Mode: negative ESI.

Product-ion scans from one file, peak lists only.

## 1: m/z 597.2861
91.0129:8
125.0340:8
162.9312:8
165.0584:23
301.0866:8
339.1061:15
339.2017:100
535.5281:15

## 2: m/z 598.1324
61.9853:100
91.0193:8

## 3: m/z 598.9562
141.0092:31
246.9841:31
270.9508:16
352.9397:100
352.9661:16
434.8430:16
434.9542:62

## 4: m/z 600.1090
61.9857:100

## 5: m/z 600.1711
311.0861:13
354.0846:90
355.0700:51
398.0777:100

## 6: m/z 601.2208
154.9667:6
211.0695:13
227.1049:13
267.0482:13
271.1079:40
289.1111:65
293.0751:6
293.0943:6
311.0960:100

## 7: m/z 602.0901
61.9856:100

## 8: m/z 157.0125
59.0109:100
61.0161:5
76.9674:5
134.0222:19

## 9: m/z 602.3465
59.0100:6
259.2380:6
293.0372:12
302.2713:6
303.2283:96
310.1100:12
528.3130:100
528.3711:12

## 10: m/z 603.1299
59.0098:12
61.9855:23
153.0390:58
165.0473:12
196.0449:46
218.0294:35
261.0339:100
322.0438:23
329.0711:64
329.0838:12
341.0821:12
372.0718:58
394.0509:12
406.0554:12
406.0808:12
406.1035:12
415.0727:23

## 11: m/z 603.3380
465.3030:100
467.3056:7

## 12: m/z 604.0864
61.9834:100
182.0393:9
325.1693:5
431.0167:5
466.8665:5
507.4518:5
